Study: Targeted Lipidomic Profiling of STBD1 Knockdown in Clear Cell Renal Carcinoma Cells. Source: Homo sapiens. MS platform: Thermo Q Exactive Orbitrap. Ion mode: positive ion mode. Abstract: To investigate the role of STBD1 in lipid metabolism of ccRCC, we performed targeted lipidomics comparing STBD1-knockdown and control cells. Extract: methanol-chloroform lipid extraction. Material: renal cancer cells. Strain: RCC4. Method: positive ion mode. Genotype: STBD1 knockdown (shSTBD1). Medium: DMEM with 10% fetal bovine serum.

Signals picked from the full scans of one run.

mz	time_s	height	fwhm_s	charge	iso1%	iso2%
338.3415	45	4.1e5	6	-	-	-
282.2791	45	7.7e4	6	-	-	-
228.1957	45	4.4e4	6	-	-	-
296.1691	46	4.4e5	6	-	-	-
262.2011	46	4.0e5	6	-	-	-
205.0971	46	2.4e5	7	-	-	-
219.1337	46	2.4e5	5	-	-	-
301.1192	48	4.2e5	6	-	-	-
432.2804	48	3.0e5	6	-	-	-
388.2541	48	2.8e5	6	-	-	-
476.3062	48	2.2e5	7	-	-	-
305.1570	48	2.1e5	8	-	-	-
344.2279	48	1.9e5	6	-	-	-
283.1750	48	1.8e5	6	-	-	-
564.3594	48	1.8e5	6	-	-	-
239.1487	48	1.4e5	7	-	-	-
327.2013	48	1.3e5	6	-	-	-
289.0405	48	1.2e5	6	-	-	-
246.1699	48	1.2e5	9	-	-	-
267.1327	48	7.4e4	6	-	-	-
212.1180	49	2.6e5	6	-	-	-
243.1200	50	4.0e5	7	-	-	-
257.1356	50	3.5e5	6	-	-	-
247.0939	50	2.1e5	9	-	-	-
288.2529	50	1.5e5	4	-	-	-
213.1100	50	1.1e5	7	-	-	-
234.2062	52	3.1e5	4	-	-	-
300.2895	68	2.6e5	6	-	-	-
332.3155	68	2.4e5	4	-	-	-
433.1776	70	2.4e5	8	-	-	-
456.3656	71	2.5e5	8	-	-	-
267.1951	71	6.3e4	6	-	-	-
500.2772	73	1.8e5	9	-	-	-
265.2156	73	5.1e4	12	-	-	-
288.2530	74	4.3e5	9	1	21	-
384.2871	74	2.8e5	11	1	29	-
528.2719	74	9.6e4	9	-	-	-
664.4614	74	8.8e4	11	-	-	-
391.2838	74	7.8e4	12	-	-	-
277.2162	74	6.5e4	12	-	-	-
290.2837	76	5.8e5	8	1	20	-
302.2820	76	3.7e5	8	-	-	-
284.2942	76	2.3e5	9	-	-	-
256.2994	76	1.8e5	9	-	-	-
266.1711	76	1.6e5	6	-	-	-
655.3158	76	9.8e4	16	-	-	-
283.2266	76	7.5e4	19	-	-	-
314.3051	76	7.4e4	11	-	-	-
283.1748	76	5.9e4	11	-	-	-
633.5714	77	2.4e5	6	-	-	-
404.3368	77	1.5e5	9	-	-	-
422.3030	77	8.6e4	20	-	-	-
413.1953	77	8.4e4	8	-	-	-
244.2263	77	8.1e4	6	-	-	-
616.4624	77	6.4e4	11	-	-	-
314.3414	79	5.7e5	11	1	22	-
272.2943	79	2.5e5	8	-	-	-
611.5894	79	2.4e5	8	-	-	-
358.3678	79	9.9e4	9	-	-	-
355.2834	79	9.3e4	8	-	-	-
372.3105	79	8.7e4	9	-	-	-
370.3313	79	6.0e4	8	-	-	-
334.2142	79	6.0e4	6	-	-	-
267.1716	80	1.1e5	6	-	-	-
532.3841	80	9.9e4	8	-	-	-
672.4836	80	9.4e4	6	-	-	-
488.3581	80	7.9e4	8	-	-	-
270.2787	80	7.1e4	12	-	-	-
318.2407	80	6.3e4	6	-	-	-
286.2376	80	6.0e4	14	-	-	-
328.3207	82	2.4e5	11	-	-	-
526.2930	82	1.9e5	10	-	-	-
494.3241	82	1.4e5	11	-	-	-
528.4105	82	7.5e4	8	-	-	-
425.1974	82	4.8e4	21	-	-	-
569.2512	82	4.5e4	10	-	-	-
228.2685	84	5.0e5	8	1	19	-
214.2528	84	1.5e5	8	-	-	-
547.2694	84	1.2e5	11	1	53	-
344.3158	84	1.2e5	6	-	-	-
554.2883	84	9.5e4	10	1	34	-
544.3400	84	9.5e4	11	-	-	-
484.3848	84	8.4e4	8	-	-	-
718.5313	84	8.2e4	10	-	-	-
339.2894	84	8.0e4	15	-	-	-
392.3133	84	7.7e4	13	-	-	-
427.0679	84	7.4e4	8	-	-	-
328.3573	84	7.1e4	8	-	-	-
411.0937	84	6.3e4	6	-	-	-
592.3279	84	5.4e4	8	-	-	-
408.2873	84	3.3e4	6	-	-	-
536.3905	84	3.0e4	11	-	-	-
400.3056	84	2.5e4	8	-	-	-
373.3509	84	2.4e4	10	-	-	-
327.3370	84	2.1e4	6	-	-	-
291.2722	84	2.1e4	18	-	-	-
502.2929	85	2.4e5	10	1	28	-
564.2962	85	1.2e5	10	-	-	-
722.5051	85	9.2e4	11	-	-	-
501.4991	85	8.3e4	8	1	36	-
330.3002	85	8.3e4	6	-	-	-
360.3470	85	7.2e4	8	-	-	-
358.3314	85	4.9e4	6	-	-	-
762.5577	85	4.4e4	10	-	-	-
523.4814	85	3.9e4	8	-	-	-
374.3265	85	3.8e4	6	-	-	-
586.2288	85	3.0e4	8	-	-	-
648.3893	85	2.8e4	8	-	-	-
806.5830	85	2.6e4	6	-	-	-
383.2788	85	2.4e4	6	-	-	-
410.3033	85	2.3e4	8	-	-	-
316.3209	87	3.0e5	11	1	19	-
442.3892	87	1.1e5	11	1	31	-
520.3401	87	9.4e4	13	-	-	-
394.3294	87	7.8e4	15	1	24	-
766.5306	87	6.3e4	11	1	48	-
675.5085	87	3.6e4	10	-	-	-
464.3716	87	3.6e4	11	-	-	-
524.2984	87	3.3e4	11	-	-	-
350.2665	87	2.7e4	19	-	-	-
335.2788	87	2.2e4	10	-	-	-
504.3234	87	2.1e4	11	-	-	-
398.3629	89	5.0e5	11	1	28	5
339.2084	89	4.8e5	10	1	21	-
390.3366	89	3.2e5	8	1	31	-
440.3290	89	2.4e5	8	1	27	-
678.4787	89	1.1e5	13	1	35	-
426.3131	89	9.4e4	8	1	27	-
528.3090	89	9.0e4	10	1	33	-
420.3449	89	8.2e4	11	1	34	-
283.1457	89	5.1e4	8	-	-	-
383.0704	89	3.7e4	6	-	-	-
384.2654	89	3.2e4	6	-	-	-
478.2931	89	2.9e4	11	-	-	-
719.5346	89	2.9e4	10	-	-	-
340.2304	89	2.8e4	6	-	-	-
530.2882	90	1.4e5	10	1	32	-
630.4790	90	9.6e4	11	1	43	-
570.3563	90	5.7e4	11	1	37	-
425.2143	90	4.4e4	10	-	-	-
463.3425	90	3.0e4	13	-	-	-
324.2510	90	2.9e4	6	-	-	-
514.3772	90	2.8e4	13	-	-	-
482.3244	92	1.9e5	11	1	27	-
590.4267	92	1.2e5	11	1	32	-
586.4529	92	1.2e5	11	1	35	-
542.4266	92	1.2e5	11	1	30	-
634.4529	92	1.1e5	11	1	40	-
258.2427	92	9.1e4	11	-	-	-
556.3038	92	4.8e4	10	-	-	-
376.3187	92	4.4e4	8	-	-	-
448.3382	92	3.7e4	16	-	-	-
492.3644	92	3.6e4	21	-	-	-
470.3508	92	3.5e4	21	-	-	-
346.2718	92	2.4e4	10	-	-	-
922.6664	92	2.1e4	8	-	-	-
256.2633	93	4.7e5	13	1	18	-
546.4003	93	1.2e5	16	1	38	-
790.5889	93	1.0e5	14	1	49	-
484.3973	93	9.2e4	11	1	33	-
506.4417	93	4.8e4	10	-	-	-
345.3474	93	3.1e4	10	-	-	-
390.2978	93	2.8e4	11	-	-	-
462.4152	95	3.1e5	11	1	28	-
502.3737	95	1.3e5	11	1	28	-
498.4002	95	1.2e5	10	1	25	-
834.6155	95	5.2e4	14	-	-	-
407.3340	95	5.2e4	48	-	-	-
342.3366	95	4.5e4	10	-	-	-
357.2613	95	4.0e4	6	-	-	-
820.6003	95	3.7e4	18	-	-	-
520.4338	95	3.3e4	11	-	-	-
515.3839	97	6.1e4	10	-	-	-
546.3553	97	4.7e4	13	-	-	-
456.3446	97	2.9e4	6	-	-	-
350.3052	97	2.5e4	6	-	-	-
493.2927	97	2.5e4	10	-	-	-
304.8955	97	2.3e4	18	-	-	-
864.6245	97	2.3e4	13	-	-	-
317.2877	97	2.3e4	8	-	-	-
282.2790	98	4.8e5	14	1	21	-
746.5627	98	1.8e5	13	1	41	-
318.3153	98	1.5e5	8	1	22	-
454.3738	98	1.0e5	10	-	-	-
458.3476	98	8.7e4	11	-	-	-
310.3103	98	4.8e4	16	-	-	-
504.3080	98	4.6e4	11	-	-	-
452.3947	98	4.0e4	13	-	-	-
469.3929	98	4.0e4	11	-	-	-
714.4932	98	3.4e4	8	-	-	-
322.2720	98	2.5e4	11	-	-	-
397.2943	98	2.2e4	10	-	-	-
237.2210	98	2.2e4	16	-	-	-
658.5100	100	3.5e5	13	1	44	9
702.5365	100	2.6e5	13	1	36	-
386.3988	100	2.0e5	11	1	36	-
688.5203	100	1.4e5	13	1	33	-
412.3187	100	9.2e4	6	1	27	-
776.5724	100	6.3e4	14	1	40	-
410.3473	100	5.7e4	9	-	-	-
294.8878	100	2.6e4	18	-	-	-
214.0060	100	2.3e4	22	-	-	-
206.1903	100	2.2e4	19	-	-	-
285.2058	100	2.1e4	22	-	-	-
614.4837	101	4.3e5	13	1	33	10
352.3186	101	4.1e5	11	-	-	-
453.2286	101	2.4e5	38	-	-	-
488.4308	101	2.3e5	11	1	27	-
284.3311	101	1.3e5	11	-	-	-
670.4674	101	1.2e5	13	1	43	-
732.5471	101	8.2e4	12	1	51	-
652.4175	101	5.7e4	13	-	-	-
510.4128	101	5.6e4	9	-	-	-
338.0924	101	5.1e4	22	-	-	-
293.6443	101	4.9e4	6	-	-	-
532.4571	101	3.8e4	11	-	-	-
330.3568	103	3.5e5	10	-	-	-
644.4941	103	1.5e5	10	1	33	-
330.3099	103	1.2e5	8	-	-	-
454.2773	103	7.2e4	8	-	-	-
293.2107	103	4.1e4	25	-	-	-
413.2660	103	4.0e4	13	-	-	-
316.8694	103	3.7e4	16	-	-	-
234.2212	103	2.9e4	9	-	-	-
244.8704	103	2.5e4	13	-	-	-
220.2058	103	2.1e4	14	-	-	-
466.3867	104	5.0e5	11	1	31	-
330.3200	104	1.7e5	10	-	-	-
600.4679	104	1.3e5	11	1	54	-
352.1080	104	1.3e5	38	-	-	-
523.2459	104	8.1e4	8	-	-	-
530.3480	104	6.9e4	6	-	-	-
229.1432	104	5.1e4	30	-	-	-
473.4679	104	4.5e4	8	-	-	-
278.8929	104	3.8e4	16	-	-	-
280.2351	104	2.9e4	41	-	-	-
257.1744	104	2.6e4	11	-	-	-
526.4313	106	5.4e5	13	1	29	-
570.4577	106	5.3e5	13	1	28	-
378.3341	106	2.8e5	11	1	24	-
556.4420	106	2.0e5	9	1	32	-
507.2721	106	9.4e4	8	-	-	-
692.4495	106	5.5e4	13	-	-	-
454.2320	106	5.0e4	42	-	-	-
400.3426	108	6.2e5	9	1	30	-
316.3090	108	5.3e5	12	2	41	-
356.3289	108	1.8e5	8	-	-	-
356.3750	108	1.7e5	9	-	-	-
356.3340	108	1.7e5	8	-	-	-
364.8535	108	1.6e5	8	2	35	-
300.3256	108	1.1e5	9	-	-	-
293.2947	108	8.3e4	9	-	-	-
311.2214	108	6.9e4	16	-	-	-
341.2321	108	6.2e4	24	-	-	-
220.9343	108	3.8e4	26	-	-	-
202.1074	108	2.6e4	14	-	-	-
482.4052	109	5.0e5	12	1	27	-
604.3633	109	4.7e5	11	1	36	-
590.3488	109	3.5e5	11	1	43	-
480.3086	109	3.3e5	18	1	26	-
562.3163	109	2.1e5	10	1	37	-
518.3220	109	2.0e5	9	-	-	-
512.4159	109	1.6e5	12	-	-	-
569.2305	109	1.4e5	11	1	58	-
314.3415	109	1.2e5	11	-	-	-
687.3562	109	9.6e4	10	-	-	-
286.3185	109	4.3e4	6	-	-	-
299.2216	109	3.7e4	13	-	-	-
628.4993	109	3.2e4	14	-	-	-
213.1123	109	2.8e4	34	-	-	-
298.2740	109	2.7e4	19	-	-	-
208.1330	109	2.5e4	32	-	-	-
529.5300	111	4.2e5	10	1	36	8
397.2008	111	4.2e5	13	1	33	-
553.2562	111	2.8e5	11	1	33	-
438.3789	111	2.4e5	17	1	31	-
867.5986	111	1.9e5	8	-	-	-
468.3897	111	1.7e5	13	1	29	-
263.1275	111	1.4e5	11	-	-	-
631.6112	111	1.3e5	11	1	62	-
551.5119	111	1.3e5	11	-	-	-
527.3869	111	9.1e4	10	-	-	-
613.3517	111	9.1e4	8	-	-	-
300.1443	111	7.0e4	22	-	-	-
356.9072	111	6.9e4	8	-	-	-
239.1488	111	6.9e4	11	-	-	-
355.8002	111	6.0e4	6	-	-	-
228.2319	111	5.2e4	19	-	-	-
402.3579	111	5.0e4	11	-	-	-
749.3265	111	4.7e4	11	-	-	-
611.3373	111	4.5e4	13	-	-	-
665.5004	111	4.2e4	21	-	-	-
249.1847	111	3.3e4	32	-	-	-
372.3836	111	3.2e4	10	-	-	-
243.1589	111	2.8e4	14	-	-	-
254.2476	111	2.7e4	17	-	-	-
1079.7735	112	5.3e5	6	1	55	-
550.3751	112	4.7e5	10	-	-	-
270.3153	112	4.5e5	10	1	18	-
426.3575	112	3.3e5	11	1	24	-
589.3277	112	3.0e5	13	1	18	-
336.3259	112	2.5e5	13	1	22	-
544.3372	112	2.1e5	11	1	27	-
619.3664	112	1.9e5	10	1	42	-
671.3388	112	1.5e5	10	-	-	-
411.1799	112	1.5e5	11	1	32	-
307.1173	112	1.3e5	10	-	-	-
566.3489	112	1.2e5	8	-	-	-
511.3889	112	1.0e5	13	-	-	-
550.3510	112	1.0e5	11	-	-	-
352.3072	112	8.1e4	8	-	-	-
454.2929	112	8.0e4	10	-	-	-
421.3523	112	7.7e4	14	-	-	-
326.3416	112	7.2e4	8	-	-	-
270.2142	112	6.4e4	30	-	-	-
632.4988	112	5.9e4	6	-	-	-
635.3358	112	5.8e4	10	-	-	-
658.4062	112	4.0e4	8	-	-	-
502.2904	112	3.5e4	11	-	-	-
358.3313	112	3.3e4	8	-	-	-
312.3259	114	5.5e5	11	-	-	-
376.3185	114	4.0e5	13	1	41	-
256.2996	114	3.6e5	9	1	23	-
242.2840	114	3.4e5	9	1	15	-
575.3117	114	2.5e5	11	-	-	-
392.3132	114	2.5e5	11	1	20	-
344.3158	114	1.4e5	8	1	22	-
424.3633	114	1.3e5	10	1	32	-
394.3526	114	1.2e5	11	-	-	-
609.3399	114	1.1e5	13	-	-	-
480.4637	114	1.0e5	14	-	-	-
392.2926	114	8.8e4	11	-	-	-
583.3249	114	8.5e4	11	-	-	-
408.2875	114	8.3e4	10	-	-	-
228.1956	114	5.9e4	25	-	-	-
326.3053	114	5.6e4	13	-	-	-
314.2687	114	5.0e4	47	-	-	-
560.3109	114	4.9e4	8	-	-	-
755.3427	114	4.7e4	11	-	-	-
308.2946	114	4.0e4	8	-	-	-
636.9810	114	3.7e4	14	-	-	-
556.3400	114	3.1e4	8	-	-	-
443.3346	114	2.5e4	8	-	-	-
636.4236	115	2.1e5	13	1	25	-
531.3158	115	1.9e5	11	1	36	-
469.3421	115	9.1e4	10	-	-	-
348.2872	115	8.1e4	11	-	-	-
601.3343	115	5.6e4	9	-	-	-
388.3783	115	4.7e4	10	-	-	-
484.3548	115	4.0e4	6	-	-	-
546.4010	115	3.5e4	11	-	-	-
287.1403	115	3.3e4	6	-	-	-
415.3894	115	2.8e4	6	-	-	-
397.2501	115	2.7e4	6	-	-	-
700.3140	117	2.4e5	11	1	39	-
509.3345	117	2.4e5	11	1	27	-
486.3463	117	1.9e5	11	-	-	-
508.3038	117	1.3e5	10	-	-	-
676.3130	117	1.2e5	11	1	52	-
498.3712	117	7.6e4	10	-	-	-
341.3048	117	7.5e4	24	-	-	-
363.3101	117	5.9e4	29	-	-	-
333.2998	117	4.8e4	13	-	-	-
380.3372	117	3.6e4	10	-	-	-
485.5042	117	3.5e4	10	-	-	-
327.2011	117	2.4e4	18	-	-	-
681.3432	119	6.2e5	13	-	-	-
724.4105	119	5.6e5	11	1	41	9
352.3209	119	5.3e5	11	1	26	-
696.3798	119	4.7e5	13	1	26	-
668.3478	119	4.5e5	13	1	38	13
374.3029	119	4.5e5	11	1	27	-
344.3523	119	1.7e5	11	1	27	-
372.3472	119	1.5e5	13	-	-	-
296.3312	119	1.2e5	11	1	26	-
695.3589	119	1.2e5	10	-	-	-
1295.5874	119	8.9e4	8	1	67	-
526.3145	119	8.9e4	10	1	31	-
370.3314	119	6.7e4	11	-	-	-
680.3483	119	5.5e4	11	-	-	-
584.4738	119	5.1e4	14	-	-	-
335.2943	119	4.5e4	11	-	-	-
434.3629	119	4.1e4	8	-	-	-
599.3042	119	3.9e4	8	-	-	-
487.4342	119	3.9e4	11	-	-	-
776.3671	119	3.9e4	11	-	-	-
396.3585	119	3.5e4	10	-	-	-
453.4416	119	3.0e4	8	-	-	-
429.2617	119	2.1e4	20	-	-	-
710.3949	120	1.6e5	11	1	41	-
502.3744	120	1.6e5	11	-	-	-
697.3607	120	1.5e5	11	1	56	-
480.3451	120	9.9e4	11	1	32	-
418.3679	120	9.7e4	8	1	35	-
390.2766	120	7.3e4	11	-	-	-
282.3154	120	5.8e4	10	-	-	-
384.3468	120	5.5e4	34	-	-	-
703.5394	120	3.1e4	8	-	-	-
516.9851	120	2.6e4	6	-	-	-
481.4668	120	2.5e4	10	-	-	-
